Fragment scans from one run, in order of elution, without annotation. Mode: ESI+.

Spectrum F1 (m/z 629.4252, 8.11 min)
main peaks, above 15% of base peak: m/z 629.4241 / 627.4310
other peaks, below 15%: m/z 242.1013 / 551.4434 / 363.1689 / 627.4613 / 461.3264 / 158.0866 / 486.3539 / 185.1312 / 417.2105 / 380.3047 / 573.3751 / 489.3146 / 134.0896 / 102.0662 / 374.2245 / 87.0400 / 395.3292 / 290.0363 / 612.4454 / 232.2172 / 419.3736 / 467.3282 / 145.1004 / 141.1648 / 475.3241 / 551.3819

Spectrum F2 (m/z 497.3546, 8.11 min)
main peaks, above 15% of base peak: m/z 497.3506 / 495.3405
other peaks, below 15%: m/z 495.3713 / 495.8444 / 132.1118 / 189.1664 / 411.2934 / 172.1093 / 494.4586 / 294.2852 / 208.1320 / 175.1074 / 305.1393 / 243.0942 / 175.1575 / 282.2751 / 298.2752 / 377.2540 / 379.2606 / 81.0303 / 219.1291 / 233.1586 / 277.2037 / 355.2559 / 167.1039 / 177.1110 / 391.1866 / 133.0837

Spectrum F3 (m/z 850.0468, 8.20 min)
main peaks, above 15% of base peak: m/z 808.0027 / 809.0003
other peaks, below 15%: m/z 847.5773 / 675.9985 / 327.1414 / 233.1697 / 543.9617 / 142.1241 / 749.5365 / 584.9719 / 245.9428 / 407.3302 / 656.9619 / 655.9664 / 259.2052 / 365.3060 / 731.5374 / 320.9120 / 355.2800 / 179.0710 / 732.5477 / 117.0962 / 282.2756 / 737.4999 / 182.0959 / 750.5499 / 123.1216 / 351.2120

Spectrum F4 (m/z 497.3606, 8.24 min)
main peaks, above 15% of base peak: m/z 497.3609 / 439.3204 / 183.0967 / 495.3460
other peaks, below 15%: m/z 295.2369 / 338.2570 / 296.2510 / 440.3232 / 201.1258 / 355.2484 / 360.1965 / 157.0864 / 301.2209 / 381.2824 / 270.2408 / 441.3406 / 397.3047 / 313.2175 / 123.0408 / 283.2146 / 221.1853 / 297.2567 / 494.3173 / 437.2460 / 191.1409 / 339.2835 / 477.4451 / 337.2475

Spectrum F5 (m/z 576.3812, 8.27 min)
main peaks, above 15% of base peak: m/z 576.3842 / 133.0861
other peaks, below 15%: m/z 177.1143 / 574.4117 / 341.3488 / 111.1132 / 309.1949 / 221.1430 / 421.2344 / 253.2900 / 573.9142 / 232.1379 / 385.3729 / 210.0717 / 353.2108 / 372.2484 / 513.3787 / 161.1183 / 407.2999 / 419.2277 / 555.3865 / 143.1046 / 267.2372 / 272.1575 / 573.4185 / 398.2537 / 332.1897 / 557.3455

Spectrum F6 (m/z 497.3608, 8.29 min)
main peaks, above 15% of base peak: m/z 497.3683 / 495.3452 / 183.0988 / 338.2572 / 440.3193 / 383.2781 / 355.2633
other peaks, below 15%: m/z 439.3156 / 339.2598 / 253.2282 / 181.0831 / 116.0637 / 179.1163 / 295.2411 / 253.2012 / 243.1415 / 165.1203 / 416.3619 / 440.3551 / 176.1523 / 139.1499 / 249.2166 / 273.1815 / 99.0820 / 272.2347 / 495.4681 / 223.1791 / 163.1436

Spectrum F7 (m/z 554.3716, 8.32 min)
main peaks, above 15% of base peak: m/z 551.6412 / 310.2459 / 239.1518 / 551.3866 / 89.0633 / 535.4802 / 99.0779 / 551.4820 / 299.2527 / 224.1498 / 309.2780 / 517.3929 / 177.1082 / 203.1462 / 270.9732 / 199.1508 / 177.0928 / 330.2829 / 273.2059 / 289.2028 / 133.0850 / 333.1980 / 536.3735 / 142.1286 / 183.1069 / 326.2285 / 551.3236 / 128.0704

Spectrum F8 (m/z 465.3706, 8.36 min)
main peaks, above 15% of base peak: m/z 465.3713 / 463.3517 / 133.0887
other peaks, below 15%: m/z 327.2087 / 297.3112 / 228.1209 / 89.0573 / 234.1205 / 281.2566 / 83.0815 / 149.0665 / 113.0958 / 463.4276 / 163.1547 / 207.1351 / 415.2397 / 247.2267 / 163.0766 / 152.1024 / 381.2663 / 279.1157 / 376.3632 / 227.0399 / 363.3018 / 463.2367 / 403.2148 / 326.1994 / 463.6507

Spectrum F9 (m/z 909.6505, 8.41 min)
main peaks, above 15% of base peak: m/z 909.6461
other peaks, below 15%: m/z 469.2935 / 907.6138 / 470.2901 / 906.5099 / 107.0846 / 465.3649 / 906.6800 / 329.0600 / 633.3945 / 233.2372 / 544.3440 / 175.1494 / 339.1665 / 173.1504 / 187.1493 / 145.0447 / 463.3426 / 905.6902 / 523.3175 / 191.1037 / 427.3034 / 434.3373 / 517.3937 / 537.2806 / 557.4368 / 367.2162 / 906.6104

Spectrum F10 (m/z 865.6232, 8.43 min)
main peaks, above 15% of base peak: m/z 865.6198
other peaks, below 15%: m/z 393.2984 / 495.3109 / 475.3698 / 496.3023 / 862.5872 / 469.2900 / 133.0868 / 862.6406 / 476.3900 / 291.2174 / 217.1180 / 273.1962 / 863.6174 / 205.1079 / 768.5873 / 235.1701 / 695.5056 / 204.1312 / 603.4405 / 609.3403 / 319.2197 / 581.4064 / 179.0917 / 361.2056 / 477.5069 / 488.3057 / 520.3841

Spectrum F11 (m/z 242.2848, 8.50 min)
main peaks, above 15% of base peak: m/z 242.2809
other peaks, below 15%: m/z 205.1771 / 107.0850 / 205.1986 / 229.1324 / 195.0997 / 214.0211

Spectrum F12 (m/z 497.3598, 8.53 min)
main peaks, above 15% of base peak: m/z 497.3613 / 495.3328 / 125.0995
other peaks, below 15%: m/z 399.2893 / 339.2304 / 236.2383 / 439.3206 / 268.2661 / 495.4074 / 149.1311 / 237.2502 / 353.2661 / 355.2572 / 387.1600 / 309.1887 / 339.3303 / 267.0796 / 462.4029 / 357.2766 / 183.0936 / 143.1041 / 185.1422 / 215.0470 / 249.1501 / 253.1066 / 273.1535 / 235.2154 / 261.0589

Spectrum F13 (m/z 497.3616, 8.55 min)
main peaks, above 15% of base peak: m/z 497.3602 / 495.3124 / 399.2863 / 355.2624
other peaks, below 15%: m/z 339.2474 / 224.2447 / 249.1458 / 479.4083 / 264.2752 / 254.2423 / 236.2356 / 111.0798 / 237.1409 / 172.0655 / 307.1136 / 177.0793 / 225.1895 / 235.2138 / 419.3449 / 237.2189 / 141.0913 / 193.1256 / 101.0747 / 286.2762 / 223.2119 / 295.2557 / 382.2920 / 479.1963

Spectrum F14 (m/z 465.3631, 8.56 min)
main peaks, above 15% of base peak: m/z 465.3698
other peaks, below 15%: m/z 159.1212 / 215.1757 / 463.3599 / 103.0712 / 99.0607 / 195.1279 / 226.0676 / 352.2341 / 348.1358 / 224.0761 / 265.1208 / 177.1258 / 239.1190 / 450.4385 / 447.3733 / 260.2090 / 179.1041 / 278.1790 / 347.3306 / 425.3337 / 250.2578 / 430.7791 / 193.0391 / 461.0815 / 258.1225

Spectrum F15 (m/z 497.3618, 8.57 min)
main peaks, above 15% of base peak: m/z 497.3651 / 495.3104 / 165.0854 / 353.2692
other peaks, below 15%: m/z 355.2593 / 494.3520 / 195.1005 / 196.1024 / 166.0958 / 155.1067 / 297.2182 / 468.1088 / 249.1453 / 300.2896 / 253.2260 / 193.1249 / 461.4597 / 107.0836 / 282.2292 / 201.1546 / 229.1733 / 399.2832 / 235.2058 / 157.1575 / 198.1173 / 261.1649 / 99.0461 / 339.2375

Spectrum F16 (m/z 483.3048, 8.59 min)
main peaks, above 15% of base peak: m/z 483.3104 / 481.3648 / 163.0737 / 95.0899 / 169.0966 / 179.1823 / 480.3606 / 265.2137 / 444.3522 / 313.2233 / 145.1191 / 211.1750 / 227.1319
other peaks, below 15%: m/z 211.0484 / 205.2057 / 226.2165 / 467.3813 / 355.2452 / 237.2246 / 462.4341 / 480.4029 / 223.1326 / 288.2646 / 463.3487 / 480.1998 / 133.0991 / 213.1984 / 313.3195

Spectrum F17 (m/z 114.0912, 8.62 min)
main peaks, above 15% of base peak: m/z 114.0910 / 114.0533

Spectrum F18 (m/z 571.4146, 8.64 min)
main peaks, above 15% of base peak: m/z 173.1542 / 115.1119 / 117.0911 / 231.1945 / 81.0311 / 214.1577 / 175.1357 / 552.5030 / 233.1770
other peaks, below 15%: m/z 289.2349 / 371.2373 / 291.2161 / 387.2693 / 174.1570 / 243.1753 / 429.2773 / 369.2631 / 311.2167 / 543.3838 / 290.2353 / 272.1985 / 101.0965 / 249.2050 / 485.3469 / 347.2787 / 116.1165 / 234.1779 / 348.2683

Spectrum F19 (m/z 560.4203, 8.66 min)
main peaks, above 15% of base peak: m/z 117.0911 / 175.1326 / 115.1118 / 173.1538 / 233.1757 / 291.2203
other peaks, below 15%: m/z 349.2548 / 118.0949 / 174.1554 / 407.2986 / 115.0750 / 101.0977 / 116.1142 / 367.2693 / 231.1924 / 234.1767 / 99.0798 / 176.1360 / 309.2819 / 159.1411 / 157.1214 / 289.2389 / 465.3394 / 309.2298 / 231.1623 / 97.0991 / 251.1810 / 425.3139

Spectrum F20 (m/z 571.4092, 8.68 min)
main peaks, above 15% of base peak: m/z 173.1532 / 115.1114 / 117.0911 / 214.1544 / 175.1325 / 233.1746 / 231.1937 / 81.0309 / 185.1345
other peaks, below 15%: m/z 429.2830 / 243.1770 / 371.2433 / 289.2387 / 174.1552 / 347.2776 / 291.2126 / 543.3880 / 311.2188 / 272.1943 / 116.1154 / 487.3226 / 387.2744 / 115.0751 / 232.1981 / 307.2449 / 101.0947 / 251.1842 / 234.1771

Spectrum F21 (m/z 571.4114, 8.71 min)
main peaks, above 15% of base peak: m/z 173.1538 / 115.1120 / 117.0913 / 231.1958 / 175.1307
other peaks, below 15%: m/z 214.1571 / 233.1705 / 429.2859 / 289.2365 / 347.2812 / 81.0314 / 243.1722 / 487.3271 / 372.2431 / 311.2167 / 185.1330 / 559.3810 / 174.1563 / 369.2621 / 101.0962 / 561.4091 / 255.1543 / 193.1517 / 427.3107 / 249.1729 / 290.2431 / 291.2207 / 349.2545

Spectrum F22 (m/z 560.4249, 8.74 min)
main peaks, above 15% of base peak: m/z 117.0910 / 175.1309 / 115.1133 / 173.1538 / 233.1726 / 115.0745 / 101.0961 / 118.0953 / 291.2146 / 309.2327 / 503.3224 / 234.1786
other peaks, below 15%: m/z 308.2877 / 135.0975 / 541.3895 / 195.1796 / 231.1988 / 95.0885 / 271.1933 / 251.1872 / 167.1005 / 349.2555 / 139.0735 / 275.1856 / 232.1989 / 99.0823 / 175.1565 / 176.1279

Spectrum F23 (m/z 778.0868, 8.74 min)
main peaks, above 15% of base peak: m/z 693.9905 / 736.0350 / 117.0899 / 175.1317 / 778.0913
other peaks, below 15%: m/z 171.1375 / 449.9520 / 694.9877 / 231.1549 / 99.0792 / 281.2494 / 233.1746 / 173.1156 / 561.9789 / 255.1515 / 291.2089 / 293.2486 / 541.9647 / 233.1527 / 101.0991 / 292.2225 / 115.0741 / 737.0402 / 429.9579 / 157.1196 / 229.1491 / 349.2613 / 248.1418

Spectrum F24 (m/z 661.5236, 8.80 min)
main peaks, above 15% of base peak: m/z 295.2610 / 296.2645
other peaks, below 15%: m/z 353.3029 / 117.0904 / 661.5231 / 411.3385 / 175.1344 / 439.2000 / 177.1649 / 495.2554 / 233.1735 / 561.3622 / 238.2269 / 551.3162 / 220.2139 / 141.0945 / 304.2460 / 116.1145 / 281.2457 / 138.1373 / 87.0431 / 217.1905 / 519.3159 / 209.0774 / 231.1609 / 309.2682 / 193.1875 / 233.2156

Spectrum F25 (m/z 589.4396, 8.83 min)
main peaks, above 15% of base peak: m/z 175.1317 / 173.1532 / 117.0902 / 115.1116 / 233.1735 / 291.2154 / 231.1940
other peaks, below 15%: m/z 174.1560 / 349.2589 / 234.1788 / 101.0944 / 115.0754 / 116.1148 / 407.2951 / 176.1367 / 292.2234 / 118.0947 / 309.2309 / 99.0788 / 465.3403 / 157.1229 / 135.0997 / 159.1415 / 173.1180 / 367.2701 / 231.1561 / 235.1814 / 350.2584

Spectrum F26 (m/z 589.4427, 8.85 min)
main peaks, above 15% of base peak: m/z 117.0911 / 175.1330 / 173.1545 / 115.1119 / 233.1753 / 291.2159
other peaks, below 15%: m/z 101.0966 / 115.0752 / 349.2576 / 174.1568 / 116.1148 / 231.1971 / 176.1353 / 118.0949 / 234.1784 / 407.2986 / 159.1411 / 232.1979 / 425.3133 / 173.1193 / 367.2731 / 99.0803 / 483.3597 / 523.3820 / 135.1015 / 231.1544 / 350.2592 / 247.1897

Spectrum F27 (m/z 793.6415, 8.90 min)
main peaks, above 15% of base peak: m/z 117.0905 / 175.1329 / 145.1212 / 233.1720 / 291.2184 / 255.2343 / 349.2581 / 289.2405 / 146.1282 / 176.1383 / 217.1821
other peaks, below 15%: m/z 273.2005 / 87.0425 / 292.2252 / 171.1312 / 262.1934 / 99.0803 / 378.7716 / 290.2451 / 563.4148 / 173.1175 / 135.0961 / 267.2308 / 295.2562 / 510.3301 / 483.3580 / 577.4601 / 185.0074

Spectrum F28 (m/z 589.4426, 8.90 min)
main peaks, above 15% of base peak: m/z 117.0907 / 173.1533 / 175.1332 / 115.1114 / 233.1740 / 291.2163
other peaks, below 15%: m/z 101.0952 / 115.0754 / 349.2530 / 231.1976 / 99.0816 / 176.1367 / 234.1781 / 292.2203 / 367.2584 / 174.1590 / 118.0943 / 465.3544 / 116.1168 / 309.2383 / 119.0950 / 350.2653 / 135.1035 / 483.3643 / 289.2032 / 163.1154 / 407.3058 / 97.0719

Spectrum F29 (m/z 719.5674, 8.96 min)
main peaks, above 15% of base peak: m/z 295.2636 / 296.2673
other peaks, below 15%: m/z 175.1356 / 117.0909 / 353.3045 / 233.1767 / 719.5604 / 291.2146 / 716.5280 / 411.3493 / 237.2170 / 115.0782 / 335.3006 / 135.0962 / 193.1477 / 297.2632 / 173.1188 / 238.2208 / 193.1963 / 241.2157 / 277.2441 / 93.0730 / 309.2845 / 255.2316 / 663.4555 / 349.2581 / 469.3831 / 487.3347

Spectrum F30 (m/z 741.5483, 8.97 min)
main peaks, above 15% of base peak: m/z 741.5494 / 157.1239
other peaks, below 15%: m/z 158.1281 / 503.1055 / 739.5231 / 283.2647 / 123.0843 / 291.2137 / 299.0583 / 317.9324 / 117.0889 / 389.2331 / 189.0766 / 203.1256 / 487.3074 / 349.2668 / 407.2962 / 185.1860 / 438.2249 / 247.1588 / 279.1848 / 175.1310 / 603.4427 / 115.0726 / 285.0102 / 173.1158 / 738.4920 / 199.1499

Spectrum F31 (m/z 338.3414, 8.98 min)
main peaks, above 15% of base peak: m/z 321.3270 / 263.2095 / 228.1078 / 231.0815 / 194.1390 / 133.1007 / 257.2466 / 335.7779
other peaks, below 15%: m/z 273.2612

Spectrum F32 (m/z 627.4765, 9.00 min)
main peaks, above 15% of base peak: m/z 115.1119 / 173.1539 / 117.0908 / 175.1343 / 233.1739 / 231.1942 / 627.4824 / 291.2158 / 289.2391 / 214.1553
other peaks, below 15%: m/z 101.0971 / 272.1985 / 174.1559 / 429.2784 / 487.3232 / 243.1715 / 185.1362 / 232.1937 / 311.2176 / 371.2449 / 81.0296 / 349.2523 / 485.3423 / 545.3724 / 407.2896 / 159.1383 / 251.1873 / 503.3562

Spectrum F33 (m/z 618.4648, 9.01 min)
main peaks, above 15% of base peak: m/z 117.0912 / 173.1539 / 175.1328 / 115.1120 / 233.1751 / 291.2174
other peaks, below 15%: m/z 174.1576 / 115.0756 / 231.1960 / 234.1790 / 349.2581 / 407.3002 / 176.1362 / 101.0964 / 118.0929 / 292.2230 / 116.1145 / 173.1180 / 465.3434 / 159.1383 / 350.2648 / 425.3109 / 523.3843 / 289.2379 / 309.2285 / 367.2695 / 231.1646 / 466.3487

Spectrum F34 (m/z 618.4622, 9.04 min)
main peaks, above 15% of base peak: m/z 173.1534 / 117.0902 / 115.1112 / 175.1325 / 233.1745 / 291.2156 / 231.1969
other peaks, below 15%: m/z 101.0959 / 115.0752 / 349.2570 / 174.1561 / 118.0935 / 407.2998 / 176.1357 / 234.1784 / 465.3392 / 292.2213 / 116.1140 / 309.2297 / 232.1979 / 289.2390 / 173.1201 / 99.0792 / 350.2641 / 367.2672 / 523.3799 / 159.1384 / 203.1639

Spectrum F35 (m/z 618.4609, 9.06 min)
main peaks, above 15% of base peak: m/z 173.1538 / 117.0914 / 115.1123 / 175.1337 / 233.1762 / 291.2168 / 231.1981
other peaks, below 15%: m/z 349.2596 / 101.0966 / 115.0766 / 174.1572 / 234.1774 / 176.1377 / 407.3007 / 118.0953 / 116.1140 / 309.2281 / 157.1277 / 465.3394 / 99.0798 / 232.1934 / 523.3828 / 292.2225 / 159.1407 / 350.2603 / 231.1611 / 367.2650 / 408.3004

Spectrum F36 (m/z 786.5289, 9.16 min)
main peaks, above 15% of base peak: m/z 124.0868 / 663.4534 / 783.5615 / 784.5593 / 664.4551 / 551.3272 / 552.3353
other peaks, below 15%: m/z 125.0856 / 439.1998 / 123.0907 / 283.2646 / 495.2688 / 175.1268 / 101.0612 / 608.3788 / 786.5305 / 217.1377 / 383.1381 / 665.4521 / 607.3905 / 496.2797 / 553.3353 / 213.1623 / 291.2161 / 744.0316 / 309.2253 / 563.3511 / 440.2046

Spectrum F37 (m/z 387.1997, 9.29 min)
main peaks, above 15% of base peak: m/z 387.1947 / 385.2589 / 161.1279 / 341.1946 / 291.1585 / 98.9795 / 229.1380 / 299.0683 / 259.0532
other peaks, below 15%: m/z 320.2395 / 165.0591

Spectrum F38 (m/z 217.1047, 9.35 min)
main peaks, above 15% of base peak: m/z 217.1039 / 102.0538 / 157.0913
other peaks, below 15%: m/z 198.1818 / 170.1495 / 109.8677

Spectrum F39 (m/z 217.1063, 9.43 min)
main peaks, above 15% of base peak: m/z 217.1045
other peaks, below 15%: m/z 157.1249

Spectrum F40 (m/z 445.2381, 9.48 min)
main peaks, above 15% of base peak: m/z 445.2398 / 443.3236 / 443.2601 / 299.1514
other peaks, below 15%: m/z 399.2437 / 130.0829 / 321.2361 / 369.3775

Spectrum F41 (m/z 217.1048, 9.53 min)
main peaks, above 15% of base peak: m/z 217.1029
other peaks, below 15%: m/z 175.0970 / 198.1478

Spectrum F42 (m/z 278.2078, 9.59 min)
main peaks, above 15% of base peak: m/z 278.2102 / 166.0547
other peaks, below 15%: m/z 178.0762 / 166.0836 / 161.0916 / 157.0450 / 259.2045 / 167.0868 / 243.0013 / 165.0495 / 255.0292

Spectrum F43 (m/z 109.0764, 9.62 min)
main peaks, above 15% of base peak: m/z 109.0761
other peaks, below 15%: m/z 91.9665

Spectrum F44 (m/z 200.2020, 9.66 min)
main peaks, above 15% of base peak: m/z 200.2017
other peaks, below 15%: m/z 88.0732

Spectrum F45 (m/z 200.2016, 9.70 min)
main peaks, above 15% of base peak: m/z 200.2037 / 115.0738

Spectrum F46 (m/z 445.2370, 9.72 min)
main peaks, above 15% of base peak: m/z 399.2397 / 175.0518 / 443.3479 / 307.1961 / 359.0341 / 197.1190 / 430.0877 / 341.0504
other peaks, below 15%: m/z 373.0969 / 443.2536

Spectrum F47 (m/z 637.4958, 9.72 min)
main peaks, above 15% of base peak: m/z 637.5012
other peaks, below 15%: m/z 313.2675 / 95.0879 / 117.0898 / 100.0858 / 249.1396 / 282.2026 / 347.3243 / 109.0692 / 324.2891 / 173.0816 / 329.1609 / 310.2991 / 334.2025 / 354.0947 / 317.2478 / 181.0985 / 634.5161 / 165.1709 / 557.4904 / 299.0559 / 411.3186 / 597.2127 / 622.3774 / 601.5911 / 173.1051 / 631.6650 / 383.2791

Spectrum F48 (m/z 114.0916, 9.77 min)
main peaks, above 15% of base peak: m/z 114.0917
other peaks, below 15%: m/z 97.0646

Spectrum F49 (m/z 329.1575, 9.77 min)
main peaks, above 15% of base peak: m/z 329.1564 / 180.0128 / 113.0611 / 270.8853
other peaks, below 15%: m/z 174.0388 / 252.1818 / 313.1823 / 269.1395 / 309.2364 / 207.1343 / 169.0990 / 290.9457

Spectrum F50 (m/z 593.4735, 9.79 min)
main peaks, above 15% of base peak: m/z 593.4761 / 310.3067
other peaks, below 15%: m/z 298.1545 / 511.2926 / 281.2494 / 349.0074 / 269.9726 / 314.1644 / 228.1519 / 576.5672 / 591.5008 / 531.2565 / 514.3047 / 555.4217 / 345.1851 / 257.1694 / 311.3093 / 337.3306 / 590.5542 / 225.1286 / 287.1232 / 590.4852

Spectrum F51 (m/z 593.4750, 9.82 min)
main peaks, above 15% of base peak: m/z 593.4746 / 591.4878
other peaks, below 15%: m/z 300.0623 / 93.0630 / 117.0928 / 225.1245 / 124.0835 / 299.2645 / 435.4561 / 591.2905 / 495.4915 / 305.1697 / 277.1820 / 382.3017 / 433.3621 / 511.2885 / 530.3058 / 295.7994 / 310.3161 / 307.1469 / 591.5959 / 369.9282 / 589.3677

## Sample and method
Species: Homo sapiens
Instrument: maXis
Preparation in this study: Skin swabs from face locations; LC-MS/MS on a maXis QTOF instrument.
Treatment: Colgate facial cleanser
Material: facial skin swab
Time: day 14, 0 hours after use
Study: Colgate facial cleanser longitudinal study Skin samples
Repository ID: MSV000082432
